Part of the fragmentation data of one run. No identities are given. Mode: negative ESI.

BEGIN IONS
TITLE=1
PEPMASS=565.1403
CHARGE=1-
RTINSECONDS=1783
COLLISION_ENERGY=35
219.065 17
228.245 3
240.946 5
271.098 3
273.309 9
357.168 10
378.466 3
385.885 3
398.095 5
400.053 4
403.029 4
426.998 10
431.264 44
475.258 14
477.692 5
478.322 4
478.957 15
481.200 4
488.272 3
489.412 10
519.356 33
520.791 13
521.472 6
535.247 17
545.417 25
547.270 100
END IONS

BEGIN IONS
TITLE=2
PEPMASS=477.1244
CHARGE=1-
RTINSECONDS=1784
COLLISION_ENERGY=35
189.193 6
211.198 4
226.945 4
257.151 5
261.321 5
267.288 3
285.887 7
291.117 4
293.179 3
305.250 4
308.305 7
326.253 11
327.314 3
337.180 3
361.105 6
363.345 3
377.397 10
389.219 7
390.143 8
390.834 5
400.464 3
415.364 4
424.346 6
432.192 100
433.377 18
434.287 16
435.346 25
441.022 7
459.230 10
460.306 6
461.177 4
END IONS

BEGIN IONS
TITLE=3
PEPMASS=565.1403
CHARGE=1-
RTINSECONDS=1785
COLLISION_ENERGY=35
207.051 6
275.091 4
337.146 7
345.264 20
357.100 8
377.027 15
392.980 4
401.294 10
405.184 6
409.482 11
423.196 4
431.145 18
435.288 9
443.069 3
445.114 9
475.237 8
477.059 18
479.236 4
505.232 8
519.279 23
535.258 11
547.403 100
END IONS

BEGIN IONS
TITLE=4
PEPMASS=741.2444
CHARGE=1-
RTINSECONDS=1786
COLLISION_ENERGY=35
309.203 100
END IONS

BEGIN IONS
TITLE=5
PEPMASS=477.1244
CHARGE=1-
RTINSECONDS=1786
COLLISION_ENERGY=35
211.176 3
216.853 8
228.841 5
256.930 5
274.270 5
293.143 6
297.115 8
306.874 4
310.090 4
310.827 4
315.972 5
343.966 12
361.225 7
385.809 5
387.281 8
389.834 11
398.276 5
415.472 3
418.204 3
432.120 100
433.200 12
433.984 11
435.300 23
441.464 4
447.262 4
460.336 11
463.015 4
END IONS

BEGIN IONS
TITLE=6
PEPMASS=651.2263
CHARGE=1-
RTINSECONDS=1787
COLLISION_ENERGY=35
219.108 17
431.183 100
END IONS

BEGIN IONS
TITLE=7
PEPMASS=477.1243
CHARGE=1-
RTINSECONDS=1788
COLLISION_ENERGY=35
153.063 29
165.081 7
167.962 13
193.055 9
218.934 26
219.982 14
227.186 9
243.131 11
255.126 9
259.262 9
275.199 15
315.171 10
329.111 12
337.338 13
339.174 12
343.983 10
357.301 19
361.004 8
373.212 9
376.035 11
387.298 10
389.310 12
390.349 21
392.180 15
417.338 15
428.954 9
431.245 32
432.064 100
433.249 45
434.224 22
435.391 15
441.422 32
442.150 12
459.258 35
460.259 39
461.242 17
END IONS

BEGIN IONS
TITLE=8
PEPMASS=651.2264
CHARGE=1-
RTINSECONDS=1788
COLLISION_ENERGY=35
219.081 17
431.195 100
END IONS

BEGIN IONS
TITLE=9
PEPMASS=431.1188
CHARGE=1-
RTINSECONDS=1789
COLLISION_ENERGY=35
136.958 100
138.036 7
179.034 10
191.021 5
281.153 3
293.195 5
299.079 23
311.216 5
END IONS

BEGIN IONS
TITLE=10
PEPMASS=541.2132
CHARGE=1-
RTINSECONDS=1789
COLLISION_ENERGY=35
199.152 6
361.339 9
365.187 3
377.121 10
379.244 15
411.192 7
453.088 4
457.199 7
465.178 4
475.325 15
495.308 100
497.312 7
505.235 3
507.147 14
523.166 19
END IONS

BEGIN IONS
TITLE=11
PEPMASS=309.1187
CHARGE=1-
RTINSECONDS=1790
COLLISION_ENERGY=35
88.915 14
100.996 60
102.953 3
113.014 81
115.061 4
118.882 100
125.043 7
129.017 4
130.968 30
142.985 66
147.064 22
148.955 7
160.921 22
178.969 34
263.177 46
275.140 6
291.161 5
END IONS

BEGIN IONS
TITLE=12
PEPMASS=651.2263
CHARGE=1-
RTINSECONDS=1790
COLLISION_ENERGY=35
219.100 17
431.164 100
END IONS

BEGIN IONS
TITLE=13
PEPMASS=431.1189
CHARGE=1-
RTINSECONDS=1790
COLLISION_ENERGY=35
136.961 100
138.002 13
178.983 10
191.025 4
293.100 6
299.082 22
300.178 4
311.094 5
387.247 3
END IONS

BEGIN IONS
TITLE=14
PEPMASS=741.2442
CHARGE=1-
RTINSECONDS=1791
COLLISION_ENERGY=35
309.156 100
310.237 79
676.706 3
711.628 3
724.562 4
END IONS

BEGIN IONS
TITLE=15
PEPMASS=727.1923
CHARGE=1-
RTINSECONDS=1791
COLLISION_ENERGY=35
303.068 4
321.074 6
387.173 8
405.061 12
623.245 13
709.271 100
END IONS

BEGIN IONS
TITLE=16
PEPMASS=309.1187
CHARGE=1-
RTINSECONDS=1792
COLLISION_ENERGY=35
100.969 71
112.954 76
118.958 100
125.079 16
128.946 7
131.008 42
142.920 54
147.085 31
148.940 11
160.933 37
178.945 40
257.168 12
263.236 46
291.127 12
END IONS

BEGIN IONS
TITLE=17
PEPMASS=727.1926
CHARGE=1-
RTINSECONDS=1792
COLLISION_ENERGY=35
303.082 4
321.144 5
387.013 5
405.054 5
581.023 4
623.170 9
709.214 100
END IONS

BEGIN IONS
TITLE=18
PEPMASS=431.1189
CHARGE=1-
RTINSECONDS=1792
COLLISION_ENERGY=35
136.946 100
137.990 13
178.977 10
191.070 3
293.180 7
299.094 27
300.196 4
310.996 6
END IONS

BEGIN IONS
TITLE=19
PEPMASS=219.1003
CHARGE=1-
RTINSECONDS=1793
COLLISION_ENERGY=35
88.955 100
147.018 14
END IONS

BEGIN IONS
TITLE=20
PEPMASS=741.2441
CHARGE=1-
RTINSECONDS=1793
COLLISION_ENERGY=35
309.131 100
310.308 76
698.197 4
723.799 5
END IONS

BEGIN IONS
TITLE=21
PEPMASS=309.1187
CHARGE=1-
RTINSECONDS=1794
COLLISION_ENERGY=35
88.937 5
100.973 56
112.982 76
115.007 4
118.003 3
118.970 100
124.972 12
143.005 56
146.951 27
148.910 14
160.932 20
179.025 36
257.222 6
263.147 45
275.095 5
END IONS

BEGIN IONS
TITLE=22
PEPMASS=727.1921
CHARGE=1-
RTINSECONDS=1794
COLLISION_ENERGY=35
303.126 4
321.044 7
387.063 6
405.032 5
623.279 13
709.190 100
END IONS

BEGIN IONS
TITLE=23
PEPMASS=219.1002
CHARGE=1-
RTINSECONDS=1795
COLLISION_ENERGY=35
88.923 100
147.016 13
END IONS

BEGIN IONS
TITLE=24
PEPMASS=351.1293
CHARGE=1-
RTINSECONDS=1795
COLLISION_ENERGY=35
126.923 3
171.038 4
189.027 84
231.084 15
261.028 31
291.087 100
333.091 4
END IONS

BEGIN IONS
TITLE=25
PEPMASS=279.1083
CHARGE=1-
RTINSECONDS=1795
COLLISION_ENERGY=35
88.994 11
98.900 5
100.989 7
113.016 6
117.027 100
118.863 7
130.935 4
143.030 5
161.002 6
179.092 11
END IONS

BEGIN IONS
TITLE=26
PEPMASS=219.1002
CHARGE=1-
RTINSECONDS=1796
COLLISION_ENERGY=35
88.881 100
146.987 14
END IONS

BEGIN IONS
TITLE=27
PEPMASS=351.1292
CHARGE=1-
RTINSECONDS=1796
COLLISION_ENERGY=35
127.081 4
170.950 5
189.090 75
231.089 10
261.017 30
291.099 100
333.118 4
END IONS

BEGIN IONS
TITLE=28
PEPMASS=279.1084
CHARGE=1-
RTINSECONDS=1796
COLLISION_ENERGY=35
88.922 10
99.005 3
101.046 9
112.979 13
116.919 100
118.971 6
142.986 10
159.075 5
160.886 7
178.880 21
END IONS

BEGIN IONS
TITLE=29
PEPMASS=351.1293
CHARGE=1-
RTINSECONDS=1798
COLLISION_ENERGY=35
171.079 5
189.017 82
231.144 12
261.062 28
291.182 100
END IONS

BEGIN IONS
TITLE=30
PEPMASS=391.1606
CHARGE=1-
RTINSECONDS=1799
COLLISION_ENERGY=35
112.963 4
161.014 18
178.986 20
183.117 10
317.122 3
345.093 100
347.184 10
373.256 7
END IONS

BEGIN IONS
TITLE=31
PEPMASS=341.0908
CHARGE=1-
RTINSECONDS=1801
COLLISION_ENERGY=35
99.111 4
100.946 67
112.901 66
118.942 96
124.943 19
130.948 25
142.954 68
148.988 11
158.911 30
160.903 68
177.192 4
178.956 100
207.013 3
235.009 7
237.241 7
249.029 15
295.198 34
323.174 8
END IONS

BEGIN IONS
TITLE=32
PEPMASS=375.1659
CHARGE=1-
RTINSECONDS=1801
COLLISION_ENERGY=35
143.159 10
152.984 7
159.853 5
168.987 28
173.048 8
177.117 5
192.939 4
211.107 10
213.023 10
215.067 5
227.093 12
243.219 4
257.225 13
260.858 11
273.295 8
277.139 4
283.218 5
315.114 100
325.283 4
329.132 82
331.024 17
341.386 5
345.128 13
357.077 69
359.373 6
360.367 5
END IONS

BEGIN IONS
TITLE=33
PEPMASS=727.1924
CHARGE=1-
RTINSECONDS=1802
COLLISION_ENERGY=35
303.077 4
321.131 7
386.967 9
405.105 9
623.205 13
709.230 100
710.181 32
END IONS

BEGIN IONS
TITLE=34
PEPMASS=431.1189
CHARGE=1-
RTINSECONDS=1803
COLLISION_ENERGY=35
136.990 100
178.988 14
191.004 4
293.161 8
299.161 25
311.166 6
END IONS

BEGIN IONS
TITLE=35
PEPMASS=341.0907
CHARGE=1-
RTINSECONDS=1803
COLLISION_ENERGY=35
100.964 51
112.977 90
118.969 100
125.089 10
130.925 22
143.011 55
148.946 10
158.918 32
161.051 88
179.004 86
249.178 17
295.180 7
323.179 5
END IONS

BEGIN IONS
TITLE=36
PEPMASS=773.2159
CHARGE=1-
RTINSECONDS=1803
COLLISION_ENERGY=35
341.131 100
431.368 3
661.951 3
729.156 6
END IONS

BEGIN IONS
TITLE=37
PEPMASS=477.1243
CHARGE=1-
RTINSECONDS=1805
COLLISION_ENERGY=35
189.108 4
219.218 5
249.135 5
255.093 3
257.056 14
267.275 7
293.145 15
314.899 12
331.302 4
341.144 4
345.386 4
387.334 11
389.396 4
391.184 6
393.291 5
405.495 9
415.388 4
417.424 6
429.148 6
431.163 100
433.313 13
447.138 10
457.451 4
459.230 19
END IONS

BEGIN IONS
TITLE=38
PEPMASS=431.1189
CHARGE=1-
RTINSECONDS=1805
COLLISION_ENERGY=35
136.924 100
179.040 9
191.001 5
281.292 3
293.173 8
299.046 21
311.172 8
END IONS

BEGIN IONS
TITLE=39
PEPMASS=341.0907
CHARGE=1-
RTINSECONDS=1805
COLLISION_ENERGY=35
100.866 59
112.968 100
118.946 98
124.896 15
131.008 20
142.918 62
149.088 11
158.883 21
160.914 62
178.945 64
206.977 7
221.077 8
249.082 22
281.074 4
295.125 6
323.249 8
END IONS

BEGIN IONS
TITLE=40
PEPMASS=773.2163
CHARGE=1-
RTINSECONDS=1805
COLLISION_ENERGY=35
341.130 100
431.181 6
END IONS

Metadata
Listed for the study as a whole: Petroselinum crispum, blank sample
Instrument: LTQ-FT (Thermo Fisher Scientific)
Run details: organism: Petroselinum crispum; treatment: cultivation shelf grown, 15N labeled; tissue: shoot
Project: LC-MS analysis of parsley
Repository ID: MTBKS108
